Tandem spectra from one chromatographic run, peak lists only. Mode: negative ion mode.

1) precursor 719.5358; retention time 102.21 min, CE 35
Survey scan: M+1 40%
(661.6224, 100),
(660.6268, 67),
(659.7206, 10),
(703.7919, 4)

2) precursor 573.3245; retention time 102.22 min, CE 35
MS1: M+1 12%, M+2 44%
(519.4457, 100),
(555.5288, 4)

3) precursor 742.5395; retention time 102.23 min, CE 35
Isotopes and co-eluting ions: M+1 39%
(281.2756, 100),
(279.2958, 14),
(478.3382, 12),
(479.3026, 9),
(725.5087, 6),
(283.3016, 5),
(280.1794, 5)

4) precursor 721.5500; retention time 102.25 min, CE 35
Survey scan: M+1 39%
(661.6193, 100),
(660.6475, 71),
(659.4194, 8)

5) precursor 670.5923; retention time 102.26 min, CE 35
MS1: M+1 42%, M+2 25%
(623.6219, 100),
(624.5394, 41),
(652.4820, 40),
(654.8270, 21),
(653.5154, 17),
(330.1700, 15),
(608.6873, 11),
(387.3550, 11),
(533.5357, 10),
(329.2929, 10),
(411.4794, 9),
(625.7208, 9),
(633.8926, 9),
(541.2496, 9),
(415.4128, 9),
(324.3558, 9),
(314.2481, 9),
(534.4525, 8)

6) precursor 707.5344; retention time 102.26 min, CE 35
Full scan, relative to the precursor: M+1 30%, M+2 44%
(299.3569, 100),
(689.5939, 19),
(660.7777, 17),
(653.4763, 15),
(671.2714, 11),
(688.7269, 9),
(647.8653, 5),
(579.6004, 3),
(639.5965, 3),
(644.8940, 3)

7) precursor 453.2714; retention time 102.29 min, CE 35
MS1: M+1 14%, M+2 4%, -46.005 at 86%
(407.3242, 100),
(435.1584, 6)

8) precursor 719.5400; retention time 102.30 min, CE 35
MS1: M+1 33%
(659.5905, 100)

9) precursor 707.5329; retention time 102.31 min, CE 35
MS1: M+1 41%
(299.2777, 100),
(689.8031, 18),
(660.6604, 13),
(653.4183, 11),
(663.5402, 8),
(661.7298, 8),
(671.2759, 8),
(649.3669, 7),
(407.4844, 6),
(662.7674, 6),
(644.6392, 6),
(688.8484, 5),
(605.5997, 4),
(647.8260, 4),
(651.0449, 3),
(415.3795, 3),
(619.6298, 3)

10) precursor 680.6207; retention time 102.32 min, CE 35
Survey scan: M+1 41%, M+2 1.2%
(634.6380, 100),
(635.6162, 62),
(663.7118, 3)

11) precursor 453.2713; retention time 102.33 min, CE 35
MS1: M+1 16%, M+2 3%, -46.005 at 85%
(407.3228, 100),
(435.4293, 4)

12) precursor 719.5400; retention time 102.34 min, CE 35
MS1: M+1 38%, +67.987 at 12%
(659.6624, 100)

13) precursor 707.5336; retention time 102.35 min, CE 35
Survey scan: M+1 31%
(299.2686, 100),
(689.6647, 26),
(660.7243, 24),
(644.3146, 8),
(646.2141, 7),
(661.5911, 6),
(653.5203, 6),
(663.3669, 6),
(645.3077, 6),
(688.6751, 4),
(639.4670, 4),
(632.3975, 4),
(671.2015, 4),
(671.9914, 4)

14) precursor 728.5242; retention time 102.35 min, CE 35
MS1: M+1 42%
(279.3412, 100),
(269.2484, 30),
(466.3041, 11),
(281.2656, 9),
(267.2983, 6),
(282.3236, 4),
(682.4800, 3)

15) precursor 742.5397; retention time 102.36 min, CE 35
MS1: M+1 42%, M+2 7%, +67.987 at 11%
(279.3492, 100),
(478.3920, 52),
(480.3899, 18),
(411.4498, 9),
(412.4338, 8),
(460.5083, 7),
(307.2242, 6),
(518.3948, 6),
(282.7210, 6),
(696.3951, 5),
(479.7015, 5),
(387.4644, 5),
(674.2719, 4),
(255.2323, 3),
(524.4496, 3),
(521.6166, 3)

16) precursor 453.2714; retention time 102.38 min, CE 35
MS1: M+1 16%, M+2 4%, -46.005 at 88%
(407.3347, 100),
(435.4853, 4)

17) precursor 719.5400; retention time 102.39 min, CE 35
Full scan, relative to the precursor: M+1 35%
(659.5876, 100),
(701.6592, 3)

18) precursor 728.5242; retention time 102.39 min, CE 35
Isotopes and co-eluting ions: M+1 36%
(279.3248, 100),
(269.3395, 28),
(466.3521, 13),
(682.6590, 7),
(282.2899, 7),
(267.2667, 7)

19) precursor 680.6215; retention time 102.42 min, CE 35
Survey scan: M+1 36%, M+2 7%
(634.6506, 100)

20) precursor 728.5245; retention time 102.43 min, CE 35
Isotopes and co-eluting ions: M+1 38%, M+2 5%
(279.2473, 100),
(466.4363, 11),
(281.2924, 9),
(267.1950, 5),
(282.3169, 5),
(682.0900, 4)

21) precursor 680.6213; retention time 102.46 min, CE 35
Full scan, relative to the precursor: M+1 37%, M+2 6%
(634.6404, 100)

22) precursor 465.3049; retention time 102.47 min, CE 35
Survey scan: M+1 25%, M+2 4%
(447.4206, 100),
(448.3127, 38),
(449.3905, 37),
(450.4684, 10),
(421.1162, 4),
(211.0630, 4)

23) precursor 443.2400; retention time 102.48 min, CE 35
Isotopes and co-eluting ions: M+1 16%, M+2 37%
(387.3933, 100),
(425.4853, 56),
(407.3631, 45),
(424.4528, 17),
(383.3383, 12),
(363.0984, 12),
(389.4427, 11),
(355.4323, 11),
(399.3773, 11),
(413.3937, 10),
(382.4320, 10),
(398.4222, 9),
(405.1401, 9),
(335.3636, 9),
(241.0856, 8),
(327.1479, 7),
(218.9337, 7),
(369.3967, 7)

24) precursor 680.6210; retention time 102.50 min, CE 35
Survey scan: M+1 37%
(634.6370, 100)

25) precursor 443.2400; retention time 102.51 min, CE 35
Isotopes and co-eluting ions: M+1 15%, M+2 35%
(387.3996, 100),
(407.4554, 59),
(425.4833, 42),
(389.4103, 30),
(398.1816, 22),
(399.3406, 18),
(179.0284, 15),
(424.7347, 14),
(353.4156, 13),
(383.4495, 12),
(355.2239, 10),
(380.3721, 10),
(369.3329, 9),
(382.2916, 9),
(375.3838, 9),
(373.8680, 8),
(162.9035, 7),
(400.2451, 7)

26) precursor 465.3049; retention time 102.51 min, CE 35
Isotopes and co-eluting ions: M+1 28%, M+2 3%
(447.3673, 100),
(448.4002, 62),
(449.3761, 33),
(446.4543, 23),
(450.3137, 17),
(421.3137, 5),
(403.4093, 4)

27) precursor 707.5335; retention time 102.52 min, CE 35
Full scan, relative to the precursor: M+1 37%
(299.3359, 100),
(689.8422, 16),
(300.2700, 14),
(661.5656, 10),
(648.6309, 7),
(690.7510, 5),
(662.6455, 4),
(455.5251, 4),
(647.6625, 4),
(590.4346, 3),
(654.6394, 3)

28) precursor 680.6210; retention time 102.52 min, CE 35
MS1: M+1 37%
(634.6385, 100),
(635.6050, 63)

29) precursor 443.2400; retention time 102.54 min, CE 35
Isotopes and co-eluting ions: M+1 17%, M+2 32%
(387.3290, 100),
(425.3174, 59),
(407.4234, 45),
(424.4200, 43),
(415.3105, 34),
(389.4225, 27),
(388.2571, 24),
(399.2795, 21),
(353.3917, 20),
(398.3642, 13),
(371.3248, 10),
(299.3682, 9),
(411.4347, 8),
(382.3764, 8),
(284.7100, 7),
(257.3104, 7),
(409.3295, 7),
(405.2376, 6)

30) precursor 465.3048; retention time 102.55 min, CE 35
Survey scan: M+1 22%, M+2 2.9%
(447.3640, 100),
(448.4207, 53),
(449.3699, 37),
(446.3206, 14),
(450.4139, 8),
(421.4456, 7),
(210.8757, 3),
(208.8501, 3)

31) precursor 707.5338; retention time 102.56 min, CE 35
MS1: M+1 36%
(299.3012, 100),
(689.6668, 18),
(661.7825, 13),
(648.5425, 11),
(690.6782, 7),
(654.5521, 6),
(645.9014, 4),
(665.5253, 4),
(662.5295, 3),
(663.5031, 3)

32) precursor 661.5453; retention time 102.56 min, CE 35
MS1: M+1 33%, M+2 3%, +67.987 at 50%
(643.5347, 100),
(617.6840, 63),
(299.3203, 48),
(616.8516, 31),
(615.5165, 28),
(625.5095, 22),
(587.3248, 22),
(644.9385, 21),
(626.5248, 21),
(623.4511, 20),
(423.3416, 19),
(599.6068, 19),
(391.9459, 16),
(581.2700, 15),
(279.2799, 15),
(634.0536, 13),
(406.0079, 12),
(523.2774, 12)

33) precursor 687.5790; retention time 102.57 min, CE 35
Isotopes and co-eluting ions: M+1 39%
(641.6683, 100),
(281.2280, 6)

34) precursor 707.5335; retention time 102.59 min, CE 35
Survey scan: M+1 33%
(299.3387, 100),
(689.7021, 19),
(300.3679, 15),
(648.6321, 11),
(690.5939, 10),
(661.6522, 5),
(654.5547, 4)

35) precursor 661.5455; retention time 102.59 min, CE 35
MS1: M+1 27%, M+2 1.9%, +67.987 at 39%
(617.5997, 100),
(593.2708, 88),
(626.5636, 86),
(643.5375, 86),
(407.0403, 81),
(615.2918, 80),
(603.5153, 67),
(607.4205, 66),
(645.2176, 56),
(644.3966, 50),
(628.8208, 47),
(629.5256, 43),
(476.5255, 39),
(335.3254, 34),
(546.1291, 34),
(423.4894, 33),
(625.5096, 32),
(403.1794, 31)

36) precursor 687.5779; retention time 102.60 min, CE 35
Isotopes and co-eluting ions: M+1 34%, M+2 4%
(641.6823, 100),
(281.2889, 11)

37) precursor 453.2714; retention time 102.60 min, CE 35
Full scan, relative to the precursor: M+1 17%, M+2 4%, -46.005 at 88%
(407.3687, 100),
(408.3746, 50),
(435.2091, 7),
(200.7994, 6)

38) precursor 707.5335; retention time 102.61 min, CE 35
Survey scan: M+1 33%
(387.3728, 100),
(659.6027, 85),
(299.2970, 74),
(300.2931, 34),
(690.6546, 17),
(691.6595, 16),
(662.5232, 14),
(649.8028, 10),
(655.6561, 9),
(665.4521, 9),
(653.5256, 8),
(566.0988, 6),
(654.9829, 5),
(663.4456, 5),
(664.5290, 5),
(301.1821, 4),
(621.9587, 4),
(650.8450, 3)

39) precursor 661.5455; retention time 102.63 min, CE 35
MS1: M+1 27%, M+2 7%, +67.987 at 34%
(617.7205, 100),
(643.0070, 80),
(625.4621, 52),
(644.9690, 47),
(643.7896, 37),
(403.4585, 31),
(615.5180, 28),
(299.2453, 24),
(593.4032, 23),
(599.7481, 17),
(457.3066, 14),
(406.8865, 13),
(645.6547, 12),
(408.7160, 12),
(603.7681, 11),
(626.3636, 11),
(442.2830, 10),
(251.2549, 9)

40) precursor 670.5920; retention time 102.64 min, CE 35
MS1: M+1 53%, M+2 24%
(623.7089, 100),
(624.6782, 35),
(652.6739, 29),
(653.7440, 13),
(387.4251, 12),
(634.6869, 11),
(654.8416, 11),
(390.1577, 7),
(538.7005, 7),
(651.8386, 6),
(389.4697, 5),
(388.2199, 5),
(341.2776, 5),
(622.3459, 5),
(610.9813, 4),
(311.3414, 4),
(627.3006, 3),
(578.3209, 3)

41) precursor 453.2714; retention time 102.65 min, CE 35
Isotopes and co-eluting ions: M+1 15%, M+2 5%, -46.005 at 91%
(407.3838, 100),
(408.3720, 75),
(435.1621, 11),
(436.0445, 5),
(200.9298, 4)

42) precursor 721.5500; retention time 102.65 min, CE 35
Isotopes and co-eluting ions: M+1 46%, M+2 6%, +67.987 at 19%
(661.6934, 100),
(660.6415, 66),
(702.8440, 5),
(659.8687, 5),
(703.8375, 4),
(658.8145, 3)

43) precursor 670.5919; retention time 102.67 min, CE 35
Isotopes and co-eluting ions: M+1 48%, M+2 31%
(623.6595, 100),
(624.6859, 48),
(652.6307, 43),
(339.2849, 18),
(634.5159, 13),
(654.6846, 9),
(622.7631, 9),
(329.1781, 7),
(581.5019, 5),
(521.4915, 5),
(653.5942, 4),
(619.7775, 4),
(612.5505, 4),
(297.2980, 4),
(296.1429, 3),
(596.4572, 3),
(602.0563, 3),
(313.3122, 3)

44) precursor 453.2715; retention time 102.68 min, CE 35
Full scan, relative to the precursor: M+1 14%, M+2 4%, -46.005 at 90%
(407.3863, 100),
(408.3546, 47),
(435.1632, 8),
(436.2697, 4)

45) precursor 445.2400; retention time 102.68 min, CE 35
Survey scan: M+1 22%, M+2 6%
(401.4106, 100),
(388.4144, 87),
(427.4533, 78),
(400.4757, 58),
(426.6913, 58),
(387.2880, 43),
(385.4300, 28),
(417.4876, 25),
(381.1241, 25),
(429.3784, 22),
(382.4245, 22),
(363.2274, 19),
(407.1566, 19),
(338.3232, 18),
(416.7913, 17),
(271.1776, 16),
(355.2285, 16),
(399.2675, 14)

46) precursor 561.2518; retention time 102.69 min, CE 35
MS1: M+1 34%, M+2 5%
(473.3174, 100),
(499.3156, 12),
(543.3416, 6),
(517.3411, 6)

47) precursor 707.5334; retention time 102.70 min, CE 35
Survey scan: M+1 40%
(387.3526, 100),
(659.6440, 54),
(299.2468, 22),
(300.2303, 16),
(691.5870, 11),
(655.6760, 9),
(690.6226, 5),
(655.0424, 5),
(648.6379, 5),
(665.3354, 5),
(662.7828, 3)

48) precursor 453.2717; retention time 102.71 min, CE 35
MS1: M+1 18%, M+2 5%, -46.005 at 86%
(407.3505, 100),
(435.3094, 5)

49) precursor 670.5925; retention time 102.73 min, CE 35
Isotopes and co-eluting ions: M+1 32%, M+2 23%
(623.7456, 100),
(624.7693, 71),
(652.5755, 62),
(634.4821, 19),
(432.3243, 19),
(387.4331, 19),
(534.1959, 13),
(582.6713, 13),
(653.4521, 12),
(608.9236, 11),
(380.1304, 9),
(564.7009, 9),
(638.8209, 9),
(643.6346, 8),
(626.6318, 8),
(316.3275, 7),
(404.1170, 7),
(323.2217, 6)

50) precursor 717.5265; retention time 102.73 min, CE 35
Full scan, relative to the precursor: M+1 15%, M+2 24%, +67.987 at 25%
(659.5695, 100),
(701.7297, 4)

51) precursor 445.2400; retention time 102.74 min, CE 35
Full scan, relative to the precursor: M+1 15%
(427.3345, 100),
(401.3942, 69),
(407.3278, 69),
(400.3842, 65),
(426.3823, 62),
(353.3411, 30),
(381.0349, 27),
(391.4803, 24),
(389.3214, 23),
(385.2971, 23),
(388.4437, 20),
(323.2971, 15),
(337.2563, 15),
(355.3571, 14),
(179.0134, 14),
(134.9033, 12),
(241.0657, 12),
(245.0533, 11)

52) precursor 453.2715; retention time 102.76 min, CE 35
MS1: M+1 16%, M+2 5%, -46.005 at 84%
(407.3448, 100),
(435.2529, 6)

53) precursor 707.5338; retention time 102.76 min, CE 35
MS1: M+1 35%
(299.3110, 100),
(660.6463, 27),
(689.8391, 26),
(688.8588, 24),
(653.4058, 19),
(671.1129, 12),
(644.9943, 7),
(663.5614, 7),
(661.6082, 6),
(385.3542, 4)

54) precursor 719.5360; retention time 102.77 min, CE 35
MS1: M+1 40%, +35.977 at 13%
(659.5875, 100),
(701.7972, 4)

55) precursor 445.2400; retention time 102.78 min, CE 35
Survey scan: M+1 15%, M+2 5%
(427.3534, 100),
(408.4128, 51),
(409.1664, 49),
(401.2806, 40),
(407.4262, 38),
(357.7339, 31),
(355.3912, 25),
(426.4301, 22),
(373.4520, 22),
(389.7065, 20),
(273.0562, 20),
(337.3558, 19),
(377.4190, 18),
(400.2076, 14),
(215.0828, 12),
(403.2923, 12),
(399.2975, 10),
(203.1289, 10)

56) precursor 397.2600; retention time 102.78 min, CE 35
(325.3510, 100),
(343.4149, 90),
(379.3784, 56),
(339.4043, 24),
(353.2128, 22),
(361.3585, 14),
(351.2876, 12),
(369.3185, 7),
(359.1404, 6),
(255.1546, 5),
(189.1256, 4),
(329.3199, 4),
(309.3645, 4),
(222.2796, 4),
(380.0440, 3)

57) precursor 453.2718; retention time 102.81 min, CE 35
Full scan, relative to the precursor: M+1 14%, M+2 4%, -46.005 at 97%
(407.3262, 100),
(435.3735, 4)

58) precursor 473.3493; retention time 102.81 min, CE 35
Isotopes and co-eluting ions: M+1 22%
(455.4045, 100),
(429.0388, 10),
(157.0044, 9),
(457.4404, 9),
(393.3920, 9),
(401.3207, 7),
(427.5024, 6),
(268.1183, 5),
(175.0457, 5),
(429.8023, 5),
(458.3944, 5),
(205.0670, 4),
(419.0658, 4),
(295.3435, 3),
(355.3368, 3),
(243.2615, 3)

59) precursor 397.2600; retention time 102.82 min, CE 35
(325.3669, 100),
(379.3035, 67),
(353.1411, 52),
(337.2969, 24),
(339.3381, 22),
(361.3251, 21),
(351.3699, 20),
(354.2160, 7),
(323.1370, 5),
(313.2543, 4),
(304.9328, 4)

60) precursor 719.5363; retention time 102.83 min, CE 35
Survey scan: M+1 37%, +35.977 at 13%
(659.6179, 100),
(701.6138, 3)

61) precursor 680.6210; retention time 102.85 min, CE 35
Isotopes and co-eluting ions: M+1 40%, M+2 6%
(634.6350, 100)

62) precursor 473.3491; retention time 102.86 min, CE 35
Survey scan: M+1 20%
(455.4034, 100),
(413.3392, 24),
(393.4788, 12),
(205.1859, 10),
(457.4859, 10),
(157.0361, 9),
(429.1628, 9),
(405.3040, 8),
(458.4882, 7),
(365.4105, 6),
(399.3268, 4),
(401.4614, 4),
(417.4010, 4),
(369.4536, 3),
(221.1433, 3),
(255.3121, 3)

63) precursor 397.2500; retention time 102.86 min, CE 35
(379.3126, 100),
(343.3698, 96),
(353.2162, 35),
(339.2654, 24),
(337.2618, 18),
(361.1302, 16),
(311.7109, 12),
(255.1689, 11),
(281.1986, 9),
(368.3262, 9),
(317.3434, 7),
(314.1190, 7),
(270.8824, 6),
(127.1530, 6),
(321.2246, 4),
(369.4162, 4),
(349.3931, 4),
(313.1984, 4)

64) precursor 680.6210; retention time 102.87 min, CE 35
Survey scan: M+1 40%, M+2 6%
(634.6668, 100),
(635.7208, 71)

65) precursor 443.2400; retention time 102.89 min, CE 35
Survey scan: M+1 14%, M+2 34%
(387.4352, 100),
(425.4219, 75),
(353.4158, 66),
(407.4122, 64),
(424.3115, 58),
(389.4807, 33),
(355.2897, 26),
(178.9588, 24),
(388.2755, 19),
(398.2414, 17),
(399.2821, 16),
(227.2321, 13),
(195.1142, 12),
(277.1758, 11),
(221.7602, 11),
(269.2047, 10),
(380.4124, 9),
(292.7710, 9)

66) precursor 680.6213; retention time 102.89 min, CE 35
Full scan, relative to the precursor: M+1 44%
(634.6490, 100)

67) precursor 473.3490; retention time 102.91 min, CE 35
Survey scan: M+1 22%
(455.4258, 100),
(413.3741, 20),
(205.1729, 11),
(393.4679, 10),
(417.4560, 9),
(458.2744, 9),
(429.1962, 8),
(457.3625, 8),
(405.3375, 8),
(150.9928, 8),
(446.4541, 6),
(156.9451, 6),
(437.5025, 6),
(325.2975, 5),
(445.4791, 5),
(459.2825, 5),
(295.2919, 4),
(207.0618, 4)

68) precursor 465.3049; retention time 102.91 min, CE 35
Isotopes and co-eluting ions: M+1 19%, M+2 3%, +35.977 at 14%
(447.3685, 100),
(448.3448, 51),
(449.3642, 49),
(450.3901, 19),
(446.7196, 18),
(421.4857, 6),
(211.0832, 4),
(429.3341, 3),
(420.8836, 3)

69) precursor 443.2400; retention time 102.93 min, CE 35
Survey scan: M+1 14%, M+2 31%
(387.3085, 100),
(407.3859, 53),
(425.3692, 49),
(424.2920, 27),
(353.3469, 24),
(389.3685, 19),
(399.4709, 12),
(388.4222, 11),
(390.6956, 11),
(259.2433, 11),
(429.3577, 9),
(337.3443, 8),
(335.3903, 8),
(283.1644, 8),
(371.3659, 8),
(412.7444, 7),
(327.1059, 7),
(381.4156, 6)

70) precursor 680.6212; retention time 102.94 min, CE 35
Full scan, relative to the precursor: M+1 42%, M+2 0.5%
(634.6984, 100)

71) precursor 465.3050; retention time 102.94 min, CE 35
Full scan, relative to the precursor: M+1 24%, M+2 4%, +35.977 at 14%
(447.3743, 100),
(448.3811, 39),
(449.3213, 34),
(446.3314, 10),
(421.4811, 10),
(450.4019, 9),
(210.9858, 5),
(210.0326, 3)

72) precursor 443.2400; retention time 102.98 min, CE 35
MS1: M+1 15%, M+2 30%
(407.4123, 100),
(389.3646, 41),
(399.4745, 35),
(353.3340, 29),
(425.3118, 25),
(335.1833, 23),
(424.3593, 18),
(415.3786, 15),
(355.2520, 13),
(277.0929, 11),
(385.3403, 11),
(381.1867, 10),
(241.2751, 10),
(327.1295, 9),
(398.3892, 8),
(371.3888, 8),
(293.1438, 8),
(363.6831, 6)

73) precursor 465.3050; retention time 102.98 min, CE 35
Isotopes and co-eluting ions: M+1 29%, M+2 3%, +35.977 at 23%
(447.3821, 100),
(448.3356, 39),
(449.3514, 38),
(450.3051, 15),
(210.9892, 3)

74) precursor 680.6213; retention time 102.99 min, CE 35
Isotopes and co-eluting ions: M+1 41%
(634.6602, 100),
(635.6251, 84),
(663.4426, 4)

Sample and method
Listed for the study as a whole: food metagenome, blank sample
Mass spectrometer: LTQ-FT (Thermo Fisher Scientific)
Sample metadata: food: Cheeses (processed); organism: food metagenome
Dataset: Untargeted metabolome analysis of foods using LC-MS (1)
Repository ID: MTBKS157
